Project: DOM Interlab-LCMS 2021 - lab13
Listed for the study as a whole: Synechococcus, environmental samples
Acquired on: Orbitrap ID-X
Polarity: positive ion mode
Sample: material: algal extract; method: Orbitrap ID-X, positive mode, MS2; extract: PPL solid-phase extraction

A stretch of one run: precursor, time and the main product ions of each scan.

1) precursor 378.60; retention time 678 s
100.21 24
173.55 3
196.40 30
210.43 38
245.36 7
285.43 10
301.48 15
329.50 12
347.53 13
378.75 100

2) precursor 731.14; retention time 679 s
189.30 26
227.35 53
245.38 83
363.59 73
364.60 15
515.83 32
516.83 13
533.86 100
534.86 49
731.25 22

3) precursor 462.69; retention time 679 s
69.10 100
70.11 3
153.19 36
155.22 32
173.55 6
279.51 4
431.69 8
462.78 3
462.82 3
462.86 3

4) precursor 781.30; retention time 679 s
173.55 4
290.50 17
308.53 9
311.57 13
312.57 3
364.61 5
382.64 11
619.09 82
620.09 44
781.30 100

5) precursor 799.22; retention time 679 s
173.54 40
225.33 17
299.45 82
311.57 32
313.58 100
314.59 23
537.91 69
538.92 40
637.11 23
799.33 57

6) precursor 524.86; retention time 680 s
81.15 4
95.18 5
129.18 14
133.23 3
225.44 17
253.47 13
254.47 4
327.58 100
328.58 36
353.62 6

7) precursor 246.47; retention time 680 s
88.16 4
92.14 5
93.15 3
115.09 2
138.12 4
173.54 19
177.15 4
218.21 2
246.47 100
246.49 23

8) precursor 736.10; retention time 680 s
173.54 31
313.59 20
511.80 17
539.90 39
574.00 64
575.01 24
700.09 40
701.10 25
736.10 68
736.22 100

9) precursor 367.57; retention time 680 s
95.18 3
109.21 3
127.24 5
173.54 3
173.55 4
293.57 38
327.40 8
367.57 100
367.61 18
367.70 24

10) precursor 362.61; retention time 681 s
97.20 31
107.19 11
125.22 60
135.21 11
153.24 13
185.30 24
189.30 12
203.33 100
345.57 17
362.67 13

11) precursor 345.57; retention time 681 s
83.17 12
97.20 43
107.19 16
125.22 80
135.21 11
153.24 14
171.27 11
185.30 17
189.30 14
203.33 100

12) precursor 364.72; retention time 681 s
72.15 75
86.18 16
119.20 2
121.22 3
151.25 7
173.54 21
179.28 3
210.39 8
210.43 4
364.72 100

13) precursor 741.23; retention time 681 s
173.54 13
248.41 21
266.44 8
313.59 16
322.52 6
340.55 13
473.67 5
579.02 92
580.02 46
741.23 100

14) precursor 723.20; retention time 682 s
95.18 5
173.55 7
233.73 4
248.41 13
259.41 5
349.36 4
525.87 15
526.87 5
723.21 100
723.27 6

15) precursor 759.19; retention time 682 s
173.54 81
227.35 33
259.41 94
260.42 35
313.58 100
314.59 77
497.88 32
498.88 86
499.88 20
563.89 36

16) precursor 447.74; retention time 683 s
125.22 7
137.18 100
138.19 5
173.54 9
173.55 18
203.33 8
259.41 40
413.66 11
415.68 19
447.74 53

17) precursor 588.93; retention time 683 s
95.18 14
173.54 40
245.47 25
263.50 50
327.58 36
337.61 26
355.64 29
373.62 16
391.65 100
392.65 29

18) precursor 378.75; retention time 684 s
81.15 3
83.17 3
86.18 26
95.18 4
100.21 24
173.54 8
196.40 59
197.40 6
210.39 3
378.75 100

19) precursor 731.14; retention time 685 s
173.54 37
189.30 20
227.35 52
245.38 80
363.59 59
364.59 20
515.83 26
533.85 100
534.86 42
731.25 34

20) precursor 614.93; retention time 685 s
81.15 9
89.15 9
109.21 10
123.24 9
169.29 24
279.51 34
353.62 100
354.62 30
579.86 75
580.86 31

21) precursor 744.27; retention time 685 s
125.22 12
137.18 20
189.30 30
227.35 85
245.38 84
313.58 89
483.85 100
539.82 11
692.06 12
744.27 22

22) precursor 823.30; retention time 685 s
125.22 5
153.24 5
170.29 59
173.54 13
244.40 16
311.57 41
312.57 10
480.84 100
481.85 48
498.87 5

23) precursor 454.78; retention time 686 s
86.18 7
104.21 100
105.21 3
125.12 4
173.54 2
173.55 4
184.26 16
239.39 3
454.70 2
454.78 55

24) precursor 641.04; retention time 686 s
81.15 8
147.26 8
148.22 27
173.54 11
313.58 100
314.59 22
475.80 10
478.83 80
479.83 20
641.04 91

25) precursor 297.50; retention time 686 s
81.15 29
95.18 23
109.17 27
123.20 39
127.20 100
133.23 20
173.54 19
247.41 25
256.52 19
265.44 77

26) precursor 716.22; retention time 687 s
137.18 3
173.54 15
173.55 12
241.43 3
313.59 6
378.75 4
554.00 5
716.12 3
716.14 3
716.22 100

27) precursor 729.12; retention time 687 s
137.18 100
173.54 54
227.35 18
245.38 16
361.57 15
387.62 15
415.68 22
419.68 35
447.74 25
531.84 29

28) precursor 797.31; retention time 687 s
173.54 20
173.55 49
304.49 22
617.07 59
618.07 30
635.10 73
636.10 53
779.28 49
780.29 36
797.31 100

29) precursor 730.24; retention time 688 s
137.18 85
173.55 19
227.35 15
245.38 16
387.62 8
415.68 15
419.68 19
447.74 16
533.85 15
730.24 100

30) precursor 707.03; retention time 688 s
155.22 100
156.23 9
173.54 44
241.35 17
259.38 7
327.47 9
345.50 6
491.86 6
509.86 18
707.07 8

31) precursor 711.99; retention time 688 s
173.54 37
195.26 19
220.35 14
281.38 33
367.50 34
453.63 26
539.75 14
550.96 33
711.99 100
712.14 14

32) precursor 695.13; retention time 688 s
173.54 14
189.30 22
227.35 47
245.38 45
271.50 12
309.55 22
327.58 27
479.81 12
497.84 100
498.84 33

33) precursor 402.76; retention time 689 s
124.16 7
173.54 5
283.54 100
284.55 16
361.59 5
384.74 7
385.75 2
402.70 10
402.74 3
402.76 33

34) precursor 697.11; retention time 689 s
95.18 19
109.21 16
245.38 17
245.47 62
263.50 100
264.50 20
337.61 51
338.61 14
355.64 30
481.83 15

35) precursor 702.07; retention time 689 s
104.06 3
173.54 7
173.55 15
262.57 3
313.59 7
513.82 6
539.86 19
540.86 9
634.06 3
702.08 100

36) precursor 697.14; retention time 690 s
95.18 19
173.54 19
245.38 17
245.47 56
263.50 100
264.50 25
337.61 53
338.61 16
355.64 28
534.95 16

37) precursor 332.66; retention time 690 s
91.14 38
95.18 3
149.21 3
165.22 28
173.54 16
240.51 25
291.48 3
332.59 5
332.62 4
332.66 100

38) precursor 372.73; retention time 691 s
75.10 19
93.13 24
109.21 7
116.17 6
120.20 7
173.54 6
173.55 11
372.70 7
372.74 100
372.76 6

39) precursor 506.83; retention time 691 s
81.15 17
95.18 26
109.21 16
135.25 14
217.41 87
218.41 14
235.44 100
236.44 21
309.55 30
327.58 28

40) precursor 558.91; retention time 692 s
89.15 25
133.22 18
173.54 9
173.55 10
218.35 9
220.29 13
262.38 100
263.38 17
541.93 11
558.91 85

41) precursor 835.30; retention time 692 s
145.19 19
239.47 18
313.58 100
314.59 30
325.56 17
331.61 53
332.62 27
519.88 25
602.04 14
835.30 16

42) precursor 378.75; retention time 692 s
72.15 78
73.16 4
95.18 3
100.21 17
154.31 3
173.54 5
173.55 6
250.33 3
378.64 3
378.75 100

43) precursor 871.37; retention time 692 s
173.54 53
173.55 30
259.41 26
275.42 74
276.43 26
311.57 100
312.57 38
327.58 23
511.87 98
512.87 83

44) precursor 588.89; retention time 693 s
81.15 6
95.18 8
173.54 9
217.41 12
235.44 16
253.47 6
327.58 100
328.58 30
553.82 17
554.82 8

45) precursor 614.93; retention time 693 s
89.15 20
173.54 47
183.32 22
279.51 33
353.62 100
354.62 37
415.67 12
579.86 58
580.86 28
615.09 13

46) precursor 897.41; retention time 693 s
173.54 100
265.41 39
283.43 68
301.46 28
311.57 71
312.57 23
519.88 64
520.89 64
537.91 92
538.92 88

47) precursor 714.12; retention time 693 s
81.15 4
137.18 4
173.53 5
173.54 25
173.55 6
443.63 7
511.80 20
512.80 8
662.12 4
714.12 100

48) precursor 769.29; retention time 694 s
173.55 20
276.47 18
277.47 5
294.50 11
313.58 17
368.61 10
607.08 94
608.08 52
769.19 9
769.29 100

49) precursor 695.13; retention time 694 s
173.55 17
189.30 14
227.35 54
235.44 9
245.38 40
271.50 10
327.58 27
497.84 100
498.85 36
532.93 22

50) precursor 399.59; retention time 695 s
109.21 4
129.18 4
173.54 5
173.55 13
235.36 6
327.52 4
363.58 17
399.59 100
399.61 6
399.70 11

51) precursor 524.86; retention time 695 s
95.18 3
109.21 3
133.23 4
173.54 12
217.41 6
235.44 3
253.47 7
327.58 100
328.58 28
353.62 5

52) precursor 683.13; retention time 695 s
137.18 38
173.55 17
190.31 34
282.45 23
313.58 33
415.72 15
520.92 100
521.92 42
683.06 12
683.13 69

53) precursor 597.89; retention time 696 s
141.27 14
169.33 20
173.54 23
183.32 71
251.49 36
279.51 16
353.62 100
354.62 35
579.86 55
580.86 16

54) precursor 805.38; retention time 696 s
173.54 100
229.37 18
313.58 70
467.84 18
524.95 27
607.11 17
626.14 16
687.16 16
787.36 16
805.38 75

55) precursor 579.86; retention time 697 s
95.18 13
141.27 11
169.33 23
183.32 100
184.32 12
251.49 51
279.51 24
297.54 13
353.62 33
579.86 50

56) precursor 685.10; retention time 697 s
135.25 14
137.18 52
173.54 31
233.46 31
251.49 77
325.60 72
343.63 100
344.63 20
685.08 20
685.19 69

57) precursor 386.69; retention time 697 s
109.21 5
133.23 4
173.54 7
173.55 22
173.55 6
179.28 4
191.33 5
325.65 4
386.69 100
386.72 4

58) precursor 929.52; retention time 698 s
146.85 16
173.54 21
267.89 14
313.59 22
314.59 16
605.09 100
606.10 75
767.30 25
768.31 56
929.53 16

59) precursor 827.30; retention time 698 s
157.24 9
173.55 19
175.27 19
213.32 56
231.35 69
232.36 13
311.57 90
312.57 30
467.80 100
468.80 45

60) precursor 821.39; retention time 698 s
173.54 66
173.55 66
229.37 67
230.37 30
313.58 100
314.59 99
468.84 40
660.18 74
804.37 59
805.37 39
